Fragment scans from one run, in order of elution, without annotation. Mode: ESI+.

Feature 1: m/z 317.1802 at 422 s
"m/z","Height"
"81.0691","81"
"83.0848","77"
"95.0843","79"
"110.9736","57"
"123.1160","63"
"128.9858","52"
"131.0029","100"
"131.0883","56"
"145.1022","47"
"147.1145","52"
"149.0114","57"
"161.1327","56"
"216.1572","53"
"225.1572","69"

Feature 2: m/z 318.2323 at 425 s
"m/z","Height"
"69.0695","41"
"81.0710","47"
"83.0881","51"
"95.0863","100"
"105.0703","53"
"107.0848","55"
"109.1011","55"
"121.1005","48"
"128.9869","45"
"133.1046","59"
"147.1134","46"
"149.1328","47"
"161.1328","50"
"309.1733","52"

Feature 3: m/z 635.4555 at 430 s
"m/z","Height"
"319.1921","5"
"337.2047","94"
"338.2094","21"
"355.2154","100"
"356.2189","18"
"635.4545","5"

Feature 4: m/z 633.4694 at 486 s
"m/z","Height"
"319.2224","16"
"337.2345","100"
"338.2386","28"
"631.4473","6"
"633.4731","28"

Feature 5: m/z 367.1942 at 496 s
"m/z","Height"
"97.9682","7"
"105.0003","3"
"110.9755","3"
"115.9771","3"
"151.0059","3"
"179.0359","3"
"191.0334","3"
"197.0462","3"
"209.0481","7"
"227.0626","3"
"249.0789","4"
"255.0890","3"
"277.1094","3"
"367.1944","100"

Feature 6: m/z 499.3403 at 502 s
"m/z","Height"
"133.0821","1"
"372.2144","5"
"411.3578","1"
"481.3266","3"
"482.3308","1"
"483.3478","1"
"484.3085","4"
"497.3324","2"
"499.3398","100"

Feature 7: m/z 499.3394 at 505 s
"m/z","Height"
"242.1169","2"
"372.2178","38"
"373.2235","7"
"481.3289","3"
"484.3080","7"
"485.3093","3"
"497.3218","3"
"497.3554","3"
"499.3401","100"

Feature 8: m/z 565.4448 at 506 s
"m/z","Height"
"293.2092","15"
"294.2139","2"
"295.2243","10"
"296.2283","2"
"563.4294","1"
"565.4445","100"

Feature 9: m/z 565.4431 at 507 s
"m/z","Height"
"240.0654","1"
"293.2096","15"
"294.2122","3"
"295.2241","14"
"296.2270","3"
"562.4956","1"
"563.2610","1"
"563.4245","2"
"565.4438","100"

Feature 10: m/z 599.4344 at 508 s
"m/z","Height"
"319.1943","49"
"320.1981","10"
"337.2052","100"
"338.2087","24"
"355.2146","8"

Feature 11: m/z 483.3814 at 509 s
"m/z","Height"
"187.0363","6"
"451.3501","5"
"453.3667","20"
"480.2743","5"
"481.2727","7"
"481.3663","43"
"483.3788","100"

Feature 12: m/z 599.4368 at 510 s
"m/z","Height"
"319.1945","46"
"320.1994","9"
"337.2055","100"
"338.2104","19"
"355.2179","8"

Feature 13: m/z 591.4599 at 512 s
"m/z","Height"
"293.2088","13"
"294.2125","2"
"321.2390","11"
"322.2424","2"
"591.4599","100"

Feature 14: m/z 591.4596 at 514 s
"m/z","Height"
"293.2097","15"
"294.2120","2"
"321.2400","12"
"322.2444","2"
"533.2526","1"
"591.4598","100"

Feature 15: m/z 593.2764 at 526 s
"m/z","Height"
"295.2245","14"
"313.2096","6"
"319.2245","31"
"320.2336","7"
"460.7991","5"
"533.2568","27"
"534.2563","15"
"591.4623","32"
"593.2782","100"

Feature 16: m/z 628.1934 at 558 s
"m/z","Height"
"223.0638","62"
"224.0652","14"
"225.0436","21"
"266.9980","20"
"281.0513","18"
"285.0102","37"
"299.0612","44"
"300.0628","11"
"341.0167","11"
"355.0696","100"
"356.0714","43"
"357.0684","19"
"359.0291","19"
"371.1014","24"

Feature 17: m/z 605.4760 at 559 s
"m/z","Height"
"87.0460","1"
"307.2235","14"
"308.2277","5"
"321.2388","8"
"322.2458","2"
"603.4090","4"
"605.4741","100"

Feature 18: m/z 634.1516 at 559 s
"m/z","Height"
"73.0483","13"
"223.0628","14"
"224.0630","21"
"225.0413","16"
"287.0095","17"
"300.0749","14"
"301.0597","18"
"355.0707","20"
"356.0724","20"
"357.0680","41"
"358.0672","38"
"359.0617","16"
"632.4141","13"
"634.1454","100"

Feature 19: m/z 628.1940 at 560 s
"m/z","Height"
"73.0479","11"
"223.0638","62"
"225.0435","25"
"266.9984","18"
"281.0505","23"
"285.0097","39"
"297.0828","11"
"299.0613","42"
"300.0606","16"
"355.0696","100"
"356.0686","37"
"357.0676","20"
"359.0294","24"
"371.1002","24"

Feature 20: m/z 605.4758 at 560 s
"m/z","Height"
"307.2249","17"
"308.2237","3"
"321.2408","9"
"322.2406","2"
"547.2668","3"
"603.3190","3"
"603.4062","7"
"605.4767","100"

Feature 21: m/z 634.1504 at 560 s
"m/z","Height"
"223.0639","17"
"224.0632","24"
"225.0438","10"
"226.0465","13"
"286.0110","12"
"300.0654","12"
"301.0611","11"
"302.0574","9"
"355.0692","17"
"356.0733","10"
"357.0687","30"
"358.0691","30"
"359.0564","14"
"634.1509","100"

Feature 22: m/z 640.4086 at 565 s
"m/z","Height"
"87.0443","19"
"359.2114","5"
"360.2219","5"
"617.4081","7"
"617.9182","6"
"640.4104","100"

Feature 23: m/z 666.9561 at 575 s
"m/z","Height"
"87.0448","100"
"203.1306","59"
"646.4193","45"
"646.9462","38"

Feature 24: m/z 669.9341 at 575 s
"m/z","Height"
"87.0437","14"
"158.9669","8"
"646.4273","8"
"647.4297","11"
"669.9370","100"

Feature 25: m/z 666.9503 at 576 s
"m/z","Height"
"87.0451","100"
"203.1259","20"
"646.4335","23"
"646.9392","25"

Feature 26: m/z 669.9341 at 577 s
"m/z","Height"
"87.0470","10"
"184.8908","6"
"646.4278","9"
"669.9348","100"

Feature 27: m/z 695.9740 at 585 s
"m/z","Height"
"87.0441","100"
"203.1341","46"
"226.9510","46"
"693.4791","27"

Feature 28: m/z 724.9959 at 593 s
"m/z","Height"
"87.0460","100"
"117.0918","25"
"145.0882","20"
"341.1903","33"
"704.4647","21"
"704.9629","28"

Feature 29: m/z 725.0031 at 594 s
"m/z","Height"
"87.0467","100"
"88.0493","25"
"145.0870","37"
"184.8869","30"
"203.1261","60"
"319.2070","28"
"704.9678","34"
"707.4521","30"

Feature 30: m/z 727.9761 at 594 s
"m/z","Height"
"87.0458","15"
"200.1233","4"
"203.1274","10"
"261.1735","4"
"724.8286","5"
"725.1464","4"
"725.4850","6"
"725.8352","4"
"727.9744","100"

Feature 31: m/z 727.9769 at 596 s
"m/z","Height"
"87.0458","18"
"203.1295","4"
"475.2780","3"
"704.4664","6"
"705.4707","5"
"724.8203","10"
"725.1509","9"
"725.4805","4"
"725.8226","7"
"727.9743","100"

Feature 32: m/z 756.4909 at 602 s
"m/z","Height"
"87.0449","21"
"145.0883","5"
"203.1298","6"
"341.1925","3"
"756.4939","100"

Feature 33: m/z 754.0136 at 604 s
"m/z","Height"
"81.0332","11"
"87.0449","100"
"117.0918","12"
"200.1205","17"
"203.1294","11"
"261.1682","12"
"319.2089","21"
"733.5058","27"
"733.9875","17"
"751.4957","16"

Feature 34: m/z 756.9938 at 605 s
"m/z","Height"
"87.0448","17"
"203.1276","7"
"261.1663","9"
"734.0063","4"
"757.0002","100"

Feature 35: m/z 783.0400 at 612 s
"m/z","Height"
"87.0445","100"
"145.0852","11"
"200.1203","20"
"203.1252","11"
"229.1457","12"
"258.1608","13"

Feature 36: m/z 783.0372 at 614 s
"m/z","Height"
"87.0447","100"
"117.0877","15"
"175.1354","13"
"200.1260","11"
"203.1263","22"
"229.1436","12"
"319.2108","11"
"762.5092","19"

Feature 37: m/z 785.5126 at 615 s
"m/z","Height"
"87.0445","13"
"117.0887","3"
"200.1225","6"
"203.1295","4"
"229.1393","2"
"341.1841","3"
"475.2963","2"
"762.4922","3"
"782.1904","6"
"783.1921","7"
"783.5487","4"
"783.8750","2"
"785.5157","100"

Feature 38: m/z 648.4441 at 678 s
"m/z","Height"
"90.9771","5"
"158.9630","8"
"175.0384","4"
"226.9512","18"
"380.2430","7"
"505.3277","5"
"646.4301","6"
"646.9260","9"
"648.4425","100"

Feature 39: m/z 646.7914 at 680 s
"m/z","Height"
"87.0428","49"
"90.9771","56"
"107.9690","34"
"117.0902","43"
"158.9627","72"
"226.9513","100"
"371.2447","34"
"389.2516","40"
"409.2701","53"
"467.3018","39"
"563.3768","60"

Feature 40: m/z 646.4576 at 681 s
"m/z","Height"
"87.0443","47"
"117.0917","100"
"157.1213","36"
"158.9654","100"
"226.9523","86"
"342.2247","38"
"380.2450","46"
"389.2525","63"
"409.2686","87"
"447.2902","59"
"467.3106","39"
"505.3351","55"
"563.3754","58"
"621.4219","49"

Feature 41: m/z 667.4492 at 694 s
"m/z","Height"
"87.0442","7"
"90.9770","9"
"158.9649","29"
"226.9133","4"
"226.9525","68"
"294.9356","4"
"324.8994","4"
"380.2524","4"
"409.7761","5"
"420.8157","4"
"429.2768","4"
"563.3712","4"
"651.4429","4"
"667.4531","100"

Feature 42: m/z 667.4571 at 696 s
"m/z","Height"
"87.0451","5"
"90.9758","10"
"158.9648","25"
"226.9516","60"
"233.1734","5"
"255.1574","3"
"294.9439","4"
"389.2538","4"
"400.2683","3"
"417.2447","4"
"438.2832","3"
"505.3426","4"
"563.3738","7"
"667.4540","100"

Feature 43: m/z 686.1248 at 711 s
"m/z","Height"
"87.0456","15"
"158.9632","18"
"200.1235","8"
"216.9237","9"
"226.9516","22"
"243.9407","19"
"438.2968","7"
"667.4558","13"
"667.7874","13"
"683.4472","10"
"686.1221","100"

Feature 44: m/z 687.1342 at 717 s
"m/z","Height"
"87.0463","3"
"90.9781","4"
"158.9645","5"
"226.9496","7"
"331.2124","3"
"389.2537","3"
"447.2891","4"
"467.3167","5"
"468.3156","3"
"496.3352","3"
"496.8412","4"
"621.4265","3"
"685.4443","3"
"687.1363","100"

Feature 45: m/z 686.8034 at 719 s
"m/z","Height"
"158.9618","4"
"226.9529","7"
"243.9434","3"
"244.1727","3"
"351.2218","3"
"380.2415","5"
"389.2535","5"
"409.2679","4"
"467.3090","3"
"496.3224","3"
"505.3388","3"
"621.4204","8"
"679.4622","6"
"686.8045","100"

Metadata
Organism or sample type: Mus musculus
Instrument: maXis
Preparation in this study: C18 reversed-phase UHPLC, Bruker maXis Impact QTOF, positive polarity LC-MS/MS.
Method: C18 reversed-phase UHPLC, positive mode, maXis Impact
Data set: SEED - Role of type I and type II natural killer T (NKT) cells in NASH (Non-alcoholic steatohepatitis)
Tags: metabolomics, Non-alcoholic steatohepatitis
